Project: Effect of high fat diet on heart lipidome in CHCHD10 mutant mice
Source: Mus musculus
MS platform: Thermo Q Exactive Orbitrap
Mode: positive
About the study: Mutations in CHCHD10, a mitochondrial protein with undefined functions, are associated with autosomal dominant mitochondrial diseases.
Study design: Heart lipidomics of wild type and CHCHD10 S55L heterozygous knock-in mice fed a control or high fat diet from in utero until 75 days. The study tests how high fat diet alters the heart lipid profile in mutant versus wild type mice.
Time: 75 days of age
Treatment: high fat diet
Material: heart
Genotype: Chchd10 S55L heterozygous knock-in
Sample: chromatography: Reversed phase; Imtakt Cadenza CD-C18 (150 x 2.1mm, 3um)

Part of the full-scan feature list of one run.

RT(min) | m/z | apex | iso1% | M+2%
20.13 | 384.365 | 6.1e5 | - | -
20.13 | 904.743 | 3.7e5 | - | -
20.15 | 766.575 | 3.4e6 | 46 | -
20.15 | 793.613 | 1.5e6 | - | -
20.15 | 372.319 | 1.2e6 | - | -
20.15 | 954.685 | 5.1e5 | 67 | -
20.15 | 878.661 | 4.2e5 | - | -
20.15 | 690.541 | 3.1e5 | - | -
20.17 | 853.678 | 1.6e6 | 52 | -
20.17 | 716.558 | 1.1e6 | 46 | -
20.17 | 792.589 | 7.4e5 | - | -
20.17 | 424.414 | 3.8e5 | - | -
20.17 | 886.627 | 3.2e5 | - | -
20.19 | 819.643 | 1.4e6 | - | -
20.19 | 783.633 | 1.2e6 | - | -
20.19 | 784.638 | 1.0e6 | - | -
20.19 | 708.505 | 7.3e5 | - | -
20.19 | 1130.751 | 6.5e5 | 62 | -
20.19 | 769.586 | 3.7e5 | - | -
20.21 | 824.612 | 3.5e6 | 46 | -
20.21 | 872.717 | 2.8e6 | 51 | 22
20.21 | 862.629 | 2.1e6 | 33 | -
20.21 | 700.565 | 1.2e6 | - | -
20.21 | 523.472 | 1.1e6 | 44 | -
20.21 | 564.468 | 7.4e5 | - | -
20.21 | 631.565 | 5.5e5 | - | -
20.21 | 579.438 | 4.8e5 | - | -
20.21 | 888.644 | 4.6e5 | - | -
20.21 | 338.277 | 4.6e5 | - | -
20.21 | 365.305 | 4.3e5 | - | -
20.21 | 879.666 | 3.3e5 | - | -
20.21 | 749.613 | 2.9e5 | - | -
20.23 | 681.484 | 4.1e6 | 45 | 14
20.23 | 639.495 | 3.6e6 | 45 | 11
20.23 | 778.616 | 3.2e6 | 48 | -
20.23 | 558.509 | 1.7e6 | 50 | -
20.23 | 655.469 | 1.4e6 | 44 | -
20.23 | 738.623 | 1.2e6 | 53 | -
20.23 | 563.464 | 1.2e6 | - | -
20.23 | 1108.771 | 9.9e5 | 59 | 30
20.23 | 701.567 | 8.7e5 | 25 | -
20.23 | 827.661 | 7.2e5 | - | -
20.23 | 835.664 | 5.7e5 | 43 | -
20.23 | 580.441 | 3.2e5 | - | -
20.23 | 482.405 | 3.1e5 | - | -
20.23 | 895.574 | 3.0e5 | - | -
20.25 | 756.633 | 4.7e6 | 55 | 17
20.25 | 643.529 | 4.3e6 | 56 | 15
20.25 | 617.513 | 1.9e6 | 51 | -
20.25 | 625.519 | 9.3e5 | 39 | -
20.25 | 567.498 | 6.0e5 | 44 | -
20.25 | 817.553 | 4.8e5 | - | -
20.27 | 794.641 | 4.7e6 | - | -
20.27 | 549.487 | 3.9e6 | 41 | 8
20.27 | 589.480 | 3.6e6 | 44 | -
20.27 | 1171.754 | 2.9e6 | 68 | 28
20.27 | 825.684 | 2.5e6 | 56 | -
20.27 | 823.639 | 1.6e6 | - | -
20.27 | 750.559 | 1.5e6 | 54 | -
20.27 | 605.454 | 1.5e6 | 37 | -
20.27 | 285.242 | 1.3e6 | 26 | -
20.27 | 1006.812 | 9.5e5 | 65 | 26
20.27 | 361.273 | 6.1e5 | - | -
20.27 | 774.729 | 6.0e5 | - | -
20.27 | 853.644 | 5.1e5 | - | -
20.27 | 576.571 | 3.7e5 | - | -
20.27 | 651.534 | 3.6e5 | - | -
20.29 | 830.604 | 3.4e6 | 51 | 19
20.29 | 697.365 | 1.7e6 | 29 | -
20.29 | 736.587 | 7.0e5 | 63 | -
20.29 | 387.289 | 5.9e5 | - | -
20.29 | 846.668 | 4.4e5 | 70 | -
20.29 | 696.577 | 4.3e5 | - | -
20.29 | 722.592 | 4.1e5 | - | -
20.31 | 691.526 | 3.3e6 | 45 | 14
20.31 | 669.544 | 1.5e6 | 51 | 7
20.31 | 808.664 | 7.4e5 | 52 | -
20.31 | 922.289 | 5.5e5 | - | -
20.31 | 924.287 | 5.4e5 | 57 | -
20.31 | 563.551 | 3.7e5 | - | -
20.33 | 707.501 | 1.2e6 | - | -
20.33 | 757.594 | 6.8e5 | - | -
20.33 | 923.290 | 5.3e5 | - | -
20.33 | 782.651 | 4.2e5 | - | -
20.33 | 827.692 | 3.6e5 | - | -
20.37 | 850.667 | 4.4e6 | 57 | 16
20.37 | 798.636 | 1.6e6 | - | -
20.37 | 854.660 | 8.4e5 | 63 | -
20.37 | 916.678 | 8.1e5 | 64 | 43
20.39 | 821.649 | 5.5e6 | 49 | 11
20.39 | 826.571 | 5.3e6 | 62 | 16
20.39 | 627.534 | 1.7e6 | 42 | -
20.39 | 311.258 | 1.4e6 | 28 | -
20.39 | 818.541 | 1.1e6 | 57 | 24
20.39 | 842.543 | 5.9e5 | 63 | -
20.39 | 742.574 | 5.7e5 | - | -
20.39 | 1197.769 | 5.4e5 | - | -
20.39 | 893.681 | 5.3e5 | - | -
20.39 | 474.402 | 2.9e5 | - | -
20.40 | 770.603 | 1.3e6 | 49 | -
20.40 | 881.708 | 4.2e5 | 69 | -
20.40 | 682.597 | 3.2e5 | 70 | -
20.40 | 512.313 | 3.1e5 | - | -
20.42 | 876.684 | 6.7e5 | 71 | -
20.42 | 848.553 | 4.7e5 | - | -
20.42 | 1155.024 | 3.5e5 | - | -
20.42 | 524.539 | 3.3e5 | - | -
20.42 | 491.428 | 2.8e5 | - | -
20.44 | 890.662 | 1.3e6 | 55 | -
20.44 | 625.605 | 6.3e5 | - | -
20.44 | 914.722 | 5.3e5 | 66 | -
20.44 | 672.555 | 4.1e5 | - | -
20.46 | 604.506 | 5.4e6 | 33 | 11
20.46 | 667.670 | 3.6e6 | 54 | 13
20.46 | 1132.093 | 3.2e6 | 65 | 29
20.46 | 712.586 | 3.0e6 | 53 | 33
20.46 | 610.588 | 2.3e6 | 41 | 18
20.46 | 550.628 | 1.4e6 | 44 | -
20.46 | 609.593 | 1.4e6 | - | -
20.46 | 639.637 | 1.2e6 | 40 | -
20.46 | 264.268 | 1.1e6 | 11 | -
20.46 | 652.586 | 8.5e5 | 60 | -
20.46 | 684.578 | 6.2e5 | - | -
20.46 | 282.278 | 3.9e5 | - | -
20.48 | 653.654 | 3.2e6 | 54 | 14
20.48 | 530.529 | 2.3e6 | 46 | 14
20.48 | 738.579 | 4.9e5 | - | -
20.50 | 593.513 | 5.2e6 | 42 | 12
20.50 | 624.603 | 1.6e6 | - | -
20.50 | 263.237 | 1.2e6 | 13 | -
20.50 | 796.618 | 5.9e5 | 35 | -
20.50 | 700.473 | 5.5e5 | - | -
20.50 | 719.543 | 4.8e5 | - | -
20.50 | 720.648 | 3.7e5 | - | -
20.50 | 626.607 | 3.5e5 | - | -
20.50 | 646.524 | 3.1e5 | - | -
20.52 | 822.600 | 3.8e6 | 47 | -
20.52 | 972.734 | 1.5e6 | 66 | 29
20.52 | 737.058 | 3.5e5 | - | -
20.54 | 664.588 | 3.0e6 | 50 | -
20.54 | 994.714 | 1.2e6 | 51 | -
20.54 | 962.785 | 1.2e6 | 43 | -
20.54 | 692.616 | 8.2e5 | 39 | -
20.54 | 792.589 | 5.9e5 | - | -
20.54 | 703.480 | 4.8e5 | - | -
20.54 | 670.560 | 4.5e5 | - | -
20.54 | 783.573 | 3.1e5 | - | -
20.56 | 826.661 | 1.5e6 | 61 | -
20.56 | 726.490 | 9.0e5 | 51 | -
20.56 | 706.633 | 4.4e5 | - | -
20.56 | 315.280 | 3.6e5 | - | -
20.56 | 652.671 | 3.2e5 | - | -
20.58 | 1180.090 | 2.3e6 | 83 | 32
20.58 | 678.602 | 2.1e6 | 50 | -
20.58 | 618.581 | 1.4e6 | - | -
20.58 | 641.566 | 1.2e6 | - | -
20.58 | 619.582 | 1.1e6 | - | -
20.58 | 709.498 | 8.4e5 | 24 | -
20.58 | 641.466 | 6.1e5 | - | -
20.58 | 1158.109 | 6.0e5 | - | -
20.58 | 665.655 | 4.9e5 | - | -
20.58 | 740.591 | 4.8e5 | - | -
20.58 | 656.582 | 4.2e5 | - | -
20.58 | 648.556 | 3.0e5 | - | -
20.60 | 624.235 | 3.5e6 | 59 | 36
20.60 | 798.600 | 3.3e6 | 53 | -
20.60 | 630.522 | 2.3e6 | 43 | 24
20.60 | 679.671 | 1.6e6 | 42 | -
20.60 | 693.685 | 1.5e6 | 47 | -
20.60 | 600.570 | 1.3e6 | - | -
20.60 | 717.541 | 7.5e5 | 61 | -
20.60 | 650.618 | 7.4e5 | - | -
20.60 | 782.568 | 5.2e5 | - | -
20.60 | 820.581 | 4.1e5 | - | -
20.60 | 1184.124 | 3.8e5 | - | -
20.62 | 665.511 | 2.5e6 | 52 | -
20.62 | 391.284 | 8.7e5 | - | -
20.62 | 556.544 | 6.5e5 | 48 | -
20.62 | 928.707 | 4.8e5 | - | -
20.62 | 689.581 | 4.2e5 | - | -
20.62 | 801.560 | 3.3e5 | - | -
20.62 | 848.651 | 2.9e5 | - | -
20.64 | 946.717 | 4.1e6 | 60 | 21
20.64 | 691.526 | 3.5e6 | 49 | 8
20.64 | 744.625 | 3.2e6 | 47 | 8
20.64 | 800.652 | 2.7e6 | 58 | 14
20.64 | 892.678 | 2.6e6 | 64 | -
20.64 | 968.699 | 2.6e6 | 50 | -
20.64 | 644.596 | 2.2e6 | 61 | -
20.64 | 681.484 | 1.4e6 | 55 | -
20.64 | 626.587 | 1.4e6 | 58 | -
20.64 | 666.577 | 1.1e6 | 49 | -
20.64 | 707.500 | 1.1e6 | 50 | -
20.64 | 829.588 | 8.3e5 | - | -
20.64 | 698.592 | 5.4e5 | - | -
20.64 | 338.341 | 4.8e5 | - | -
20.64 | 553.389 | 3.9e5 | - | -
20.66 | 802.572 | 4.9e6 | 56 | -
20.66 | 828.690 | 1.6e6 | 63 | 20
20.66 | 854.603 | 1.4e6 | 47 | -
20.66 | 920.641 | 7.6e5 | - | -
20.66 | 728.601 | 3.6e5 | - | -
20.68 | 726.541 | 8.2e5 | 60 | -
20.68 | 836.168 | 7.7e5 | - | -
20.68 | 776.593 | 4.7e5 | - | -
20.68 | 328.357 | 4.6e5 | - | -
20.68 | 1022.750 | 4.1e5 | - | -
20.68 | 482.405 | 3.2e5 | - | -
20.68 | 341.305 | 3.0e5 | - | -
20.70 | 746.604 | 1.6e6 | 56 | -
20.70 | 828.587 | 1.5e6 | - | -
20.72 | 775.668 | 1.6e6 | 67 | -
20.72 | 876.682 | 7.1e5 | - | -
20.72 | 903.653 | 6.2e5 | - | -
20.72 | 744.206 | 4.9e5 | - | -
20.72 | 738.601 | 4.8e5 | - | -
20.72 | 818.546 | 4.3e5 | - | -
20.72 | 897.633 | 3.7e5 | - | -
20.73 | 819.693 | 4.1e6 | 57 | 15
20.73 | 645.543 | 1.4e6 | 51 | -
20.73 | 388.342 | 7.4e5 | - | -
20.73 | 665.579 | 4.9e5 | - | -
20.75 | 866.661 | 4.2e6 | 61 | -
20.75 | 1192.783 | 1.8e6 | 48 | -
20.75 | 625.516 | 5.8e5 | - | -
20.77 | 642.545 | 3.1e6 | 51 | -
20.77 | 385.273 | 2.0e6 | 27 | -
20.77 | 802.676 | 1.9e6 | 57 | -
20.77 | 840.704 | 9.7e5 | - | -
20.77 | 770.648 | 8.7e5 | - | -
20.77 | 872.633 | 5.2e5 | - | -
20.77 | 648.553 | 4.7e5 | 54 | -
20.79 | 588.557 | 4.0e6 | 37 | -
20.79 | 569.540 | 2.0e6 | - | -
20.79 | 668.561 | 1.4e6 | 52 | -
20.79 | 808.657 | 7.5e5 | - | -
20.79 | 752.593 | 7.4e5 | - | -
20.79 | 647.501 | 5.0e5 | - | -
20.79 | 845.719 | 4.2e5 | - | -
20.81 | 626.513 | 5.9e6 | 38 | 11
20.81 | 604.577 | 5.2e6 | - | -
20.81 | 1198.086 | 9.7e5 | 50 | -
20.81 | 810.150 | 9.2e5 | - | -
20.81 | 345.326 | 8.1e5 | - | -
20.81 | 706.568 | 7.5e5 | - | -
20.81 | 599.544 | 6.1e5 | - | -
20.81 | 633.616 | 3.9e5 | - | -
20.81 | 647.630 | 3.9e5 | - | -
20.81 | 577.519 | 3.6e5 | - | -
20.83 | 868.677 | 4.5e6 | 49 | 19
20.83 | 918.758 | 9.4e5 | 67 | -
20.83 | 996.733 | 6.5e5 | - | -
20.83 | 823.160 | 6.3e5 | - | -
20.83 | 890.658 | 5.4e5 | 49 | -
20.85 | 732.585 | 4.1e6 | 54 | 12
20.85 | 839.697 | 1.8e6 | - | -
20.85 | 609.533 | 1.5e6 | - | -
20.85 | 846.621 | 1.3e6 | 45 | 34
20.85 | 598.541 | 9.3e5 | - | -
20.85 | 554.614 | 5.5e5 | - | -
20.85 | 755.577 | 5.2e5 | - | -
20.85 | 807.141 | 4.2e5 | - | -
20.85 | 482.404 | 4.0e5 | - | -
20.85 | 563.502 | 3.6e5 | - | -
20.85 | 832.582 | 3.0e5 | - | -
20.85 | 729.562 | 3.0e5 | - | -
20.87 | 783.609 | 3.8e6 | 27 | -
20.87 | 732.626 | 1.7e6 | 43 | -
20.87 | 886.586 | 6.5e5 | - | -
20.87 | 794.606 | 6.2e5 | - | -
20.87 | 827.670 | 4.4e5 | - | -
20.87 | 603.495 | 4.4e5 | 49 | -
20.87 | 766.533 | 4.3e5 | - | -
20.87 | 610.183 | 4.1e5 | - | -
20.87 | 861.681 | 3.0e5 | - | -
20.89 | 894.627 | 1.7e6 | 46 | 26
20.89 | 822.655 | 5.9e5 | - | -
20.89 | 997.738 | 3.6e5 | - | -
20.89 | 1182.794 | 3.6e5 | 78 | -
20.91 | 864.645 | 1.1e6 | 55 | -
20.91 | 877.639 | 9.0e5 | 51 | -
20.91 | 658.488 | 5.5e5 | - | -
20.91 | 762.637 | 5.2e5 | - | -
20.91 | 1165.764 | 5.2e5 | - | -
20.91 | 1187.748 | 3.8e5 | - | -
20.93 | 568.566 | 4.0e6 | 39 | 9
20.93 | 590.547 | 7.5e5 | 52 | -
20.93 | 631.469 | 5.0e5 | - | -
20.93 | 800.554 | 4.5e5 | - | -
20.93 | 515.413 | 2.7e5 | - | -
20.95 | 1191.780 | 2.6e6 | - | -
20.95 | 603.532 | 1.0e6 | - | -
20.95 | 616.499 | 6.5e5 | - | -
20.95 | 832.620 | 4.9e5 | 43 | -
20.95 | 599.503 | 4.2e5 | - | -
20.95 | 996.310 | 4.1e5 | 94 | 79
20.95 | 1174.773 | 3.4e5 | - | -
20.95 | 734.567 | 3.3e5 | 51 | -
20.95 | 532.439 | 2.9e5 | - | -
20.97 | 712.585 | 2.4e6 | 52 | -
20.97 | 717.542 | 9.1e5 | 55 | 26
20.97 | 1050.772 | 4.5e5 | 94 | -
20.97 | 1188.751 | 3.2e5 | - | -
20.97 | 733.518 | 3.1e5 | - | -
20.99 | 644.561 | 5.0e6 | 37 | 7
20.99 | 707.500 | 4.6e6 | 45 | -
20.99 | 649.516 | 3.3e6 | 49 | -
20.99 | 670.576 | 1.8e6 | 41 | -
20.99 | 675.532 | 1.1e6 | 52 | -
20.99 | 665.490 | 9.6e5 | - | -
20.99 | 613.595 | 5.7e5 | - | -
20.99 | 311.237 | 4.5e5 | - | -
20.99 | 753.598 | 2.8e5 | - | -
21.01 | 653.550 | 2.2e6 | 46 | -
21.01 | 669.544 | 1.6e6 | 43 | -
21.01 | 341.305 | 1.5e6 | 28 | -
21.01 | 609.524 | 8.5e5 | - | -
21.01 | 389.305 | 5.0e5 | - | -
21.01 | 624.602 | 4.9e5 | - | -
21.01 | 635.542 | 3.9e5 | - | -
21.01 | 742.618 | 3.5e5 | 52 | -
21.01 | 793.614 | 3.2e5 | - | -
21.03 | 602.548 | 4.5e6 | 37 | 6
21.03 | 650.571 | 2.5e6 | 45 | -
21.03 | 796.583 | 2.3e6 | 43 | 14
21.03 | 683.501 | 2.2e6 | 52 | 13
21.03 | 629.511 | 1.7e6 | 51 | -
21.03 | 645.544 | 1.7e6 | 41 | -
21.03 | 828.648 | 1.5e6 | 46 | -
21.03 | 800.616 | 1.3e6 | - | -
21.03 | 850.631 | 6.9e5 | - | -
21.03 | 645.485 | 5.1e5 | - | -
21.03 | 553.390 | 4.3e5 | - | -
21.03 | 589.517 | 3.6e5 | 50 | -
21.03 | 785.232 | 3.2e5 | - | -
21.03 | 902.698 | 2.9e5 | - | -
21.05 | 806.605 | 6.1e6 | 52 | -
21.05 | 709.517 | 3.5e6 | 44 | 14
21.05 | 624.556 | 3.5e6 | 45 | 9
21.05 | 758.604 | 2.4e6 | 42 | -
21.05 | 671.558 | 1.9e6 | 47 | 13
21.05 | 828.588 | 1.4e6 | 60 | -
21.05 | 612.592 | 1.4e6 | - | -
21.05 | 632.598 | 1.0e6 | 43 | -
21.05 | 655.527 | 1.0e6 | 60 | -
21.05 | 909.708 | 8.5e5 | 52 | -
21.05 | 664.622 | 8.3e5 | 43 | 31
21.05 | 818.564 | 5.8e5 | 44 | -
21.05 | 666.493 | 4.7e5 | - | -
21.05 | 879.702 | 4.1e5 | - | -
21.05 | 671.501 | 3.8e5 | 48 | -
21.05 | 850.570 | 3.7e5 | - | -
21.05 | 822.598 | 3.6e5 | - | -
21.05 | 655.583 | 3.4e5 | - | -
21.05 | 730.634 | 3.4e5 | 57 | -
21.05 | 717.622 | 2.9e5 | - | -
21.05 | 1182.107 | 2.8e5 | 75 | -
21.07 | 770.567 | 1.7e6 | 48 | -
21.07 | 614.586 | 7.2e5 | 59 | -
21.07 | 634.574 | 6.5e5 | 42 | -
21.07 | 745.622 | 4.9e5 | - | -
21.07 | 756.633 | 4.8e5 | 70 | -
21.09 | 960.734 | 1.1e6 | 61 | -
21.09 | 310.310 | 5.9e5 | - | -
21.09 | 992.759 | 3.4e5 | - | -
21.09 | 931.689 | 3.3e5 | - | -
21.09 | 1129.203 | 3.2e5 | - | -
21.09 | 703.547 | 3.2e5 | - | -
21.09 | 1145.124 | 3.1e5 | - | -
21.09 | 892.678 | 2.9e5 | - | -
21.11 | 638.655 | 4.4e6 | 43 | 9
21.11 | 1130.126 | 3.3e6 | 86 | 30
21.11 | 837.680 | 2.8e6 | 46 | -
21.11 | 624.642 | 2.5e6 | 42 | 12
21.11 | 609.604 | 2.2e6 | 32 | -
21.11 | 603.523 | 1.9e6 | 37 | -
21.11 | 1152.107 | 1.6e6 | 72 | 42
21.11 | 824.616 | 1.0e6 | - | -
21.11 | 618.546 | 7.4e5 | 31 | -
21.11 | 282.279 | 6.1e5 | - | -
21.11 | 876.683 | 5.4e5 | 56 | -
21.11 | 654.579 | 5.3e5 | - | -
21.11 | 758.641 | 3.9e5 | - | -
21.11 | 720.672 | 3.5e5 | 57 | -
21.11 | 856.679 | 3.2e5 | - | -
21.11 | 1171.140 | 2.8e5 | - | -
21.13 | 623.619 | 2.0e6 | - | -
21.13 | 610.627 | 1.4e6 | 59 | -
21.13 | 982.716 | 1.2e6 | 56 | -
21.13 | 792.669 | 8.7e5 | - | -
21.13 | 1158.784 | 7.8e5 | 63 | -
21.13 | 1136.802 | 7.1e5 | 84 | 29
21.13 | 699.596 | 4.6e5 | - | -
21.13 | 623.501 | 4.4e5 | 52 | -
21.13 | 650.617 | 3.0e5 | - | -
21.13 | 707.702 | 2.8e5 | - | -
21.15 | 832.663 | 6.1e6 | 52 | 15
21.15 | 588.571 | 4.0e6 | 45 | 10
21.15 | 810.682 | 3.3e6 | 49 | -
21.15 | 628.563 | 3.2e6 | 43 | 8
